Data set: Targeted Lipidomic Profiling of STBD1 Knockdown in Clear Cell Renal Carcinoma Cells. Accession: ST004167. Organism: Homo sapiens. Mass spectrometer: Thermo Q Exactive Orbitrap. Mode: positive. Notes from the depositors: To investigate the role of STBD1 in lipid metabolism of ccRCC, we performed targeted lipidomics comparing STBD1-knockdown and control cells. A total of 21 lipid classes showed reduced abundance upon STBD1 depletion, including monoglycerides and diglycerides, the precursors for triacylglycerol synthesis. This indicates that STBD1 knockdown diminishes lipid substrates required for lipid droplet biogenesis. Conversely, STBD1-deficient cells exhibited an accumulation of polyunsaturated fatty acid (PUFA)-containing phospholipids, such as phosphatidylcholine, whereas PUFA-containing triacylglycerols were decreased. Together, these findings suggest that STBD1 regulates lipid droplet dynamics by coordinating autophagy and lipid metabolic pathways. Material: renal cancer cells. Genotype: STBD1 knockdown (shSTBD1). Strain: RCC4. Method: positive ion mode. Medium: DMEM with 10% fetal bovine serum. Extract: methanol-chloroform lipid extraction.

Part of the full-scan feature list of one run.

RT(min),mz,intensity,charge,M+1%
12.98,838.7166,3.3e5,1,62
12.98,820.7029,1.8e5,1,60
12.98,654.6158,1.3e5,-,-
12.98,728.5694,1.0e5,-,-
12.98,738.5985,8.1e4,-,-
12.98,721.7185,8.0e4,-,-
12.98,653.6636,6.1e4,-,-
12.98,773.6544,5.7e4,-,-
12.98,812.7883,3.5e4,-,-
13.00,706.6824,3.2e5,1,39
13.00,872.6115,5.7e4,1,80
13.00,296.2301,2.8e4,-,-
13.00,388.2544,2.3e4,-,-
13.00,220.1330,2.2e4,-,-
13.00,261.2212,2.2e4,-,-
13.03,828.6483,4.9e5,1,50
13.03,1292.2186,3.4e5,1,106
13.03,1482.3008,2.7e5,1,96
13.03,1266.2025,2.0e5,-,-
13.03,660.5693,1.4e5,1,45
13.03,705.6015,7.2e4,1,64
13.03,658.6108,6.9e4,-,-
13.03,628.6004,6.5e4,-,-
13.03,522.5610,5.0e4,-,-
13.03,488.3950,4.0e4,-,-
13.03,229.1433,4.0e4,-,-
13.03,257.1743,3.4e4,-,-
13.03,429.4048,2.8e4,-,-
13.03,562.4020,2.6e4,-,-
13.03,255.1589,2.2e4,-,-
13.06,1456.2865,6.4e5,1,92
13.06,902.6671,4.0e5,1,48
13.06,666.6510,3.7e5,-,-
13.06,680.6663,2.8e5,-,-
13.06,913.8180,1.9e5,1,63
13.06,723.7339,1.6e5,1,53
13.06,791.8099,1.4e5,-,-
13.06,614.6234,1.3e5,-,-
13.06,709.7184,1.3e5,-,-
13.06,290.2689,1.2e5,-,-
13.06,636.6293,1.1e5,-,-
13.06,745.7656,9.1e4,1,65
13.06,833.6755,8.4e4,-,-
13.06,502.3164,7.9e4,1,22
13.06,264.2681,7.7e4,-,-
13.06,473.2648,7.3e4,1,31
13.06,283.2268,6.6e4,-,-
13.06,554.5875,6.3e4,-,-
13.06,919.6572,6.2e4,-,-
13.06,857.5633,6.0e4,-,-
13.06,680.7224,5.8e4,-,-
13.06,293.2109,5.3e4,-,-
13.06,208.9169,5.0e4,-,-
13.06,459.2490,4.7e4,-,-
13.06,428.3846,4.6e4,-,-
13.06,275.2772,3.8e4,-,-
13.06,722.5287,3.8e4,-,-
13.06,677.7279,3.4e4,-,-
13.06,791.5675,3.3e4,-,-
13.06,644.4947,3.3e4,-,-
13.06,243.1590,3.1e4,-,-
13.06,534.5612,2.5e4,-,-
13.06,290.2113,2.1e4,-,-
13.08,395.4056,3.5e5,2,68
13.08,892.6381,2.2e5,1,43
13.08,824.6146,2.0e5,1,39
13.08,896.7108,1.4e5,1,62
13.08,718.7382,9.0e4,-,-
13.08,208.6662,7.9e4,-,-
13.08,1038.6429,7.5e4,-,-
13.08,674.6440,7.2e4,-,-
13.08,299.2217,4.2e4,-,-
13.08,211.1689,3.7e4,-,-
13.08,330.2639,3.3e4,-,-
13.08,442.4002,3.0e4,-,-
13.08,772.6571,2.6e4,-,-
13.08,313.2008,2.6e4,-,-
13.08,221.1535,2.5e4,-,-
13.08,432.2804,2.5e4,-,-
13.08,344.2280,2.4e4,-,-
13.08,272.2582,2.1e4,-,-
13.11,696.6268,1.7e5,1,53
13.11,846.5956,8.8e4,1,45
13.11,679.7193,7.3e4,-,-
13.11,661.6122,4.4e4,-,-
13.11,280.2636,2.3e4,-,-
13.11,878.6642,2.2e4,-,-
13.16,843.7324,2.4e4,-,-
13.19,686.5851,1.6e5,-,-
13.19,807.5420,9.6e4,1,68
13.19,812.7898,5.3e4,-,-
13.19,356.9096,3.4e4,-,-
13.19,305.1572,2.1e4,-,-
13.22,947.2866,5.3e5,1,90
13.22,817.7168,3.4e5,1,48
13.22,621.7025,8.3e4,-,-
13.22,622.7063,6.8e4,-,-
13.22,591.5328,3.5e4,-,-
13.22,265.0033,3.3e4,-,-
13.22,355.2478,2.4e4,-,-
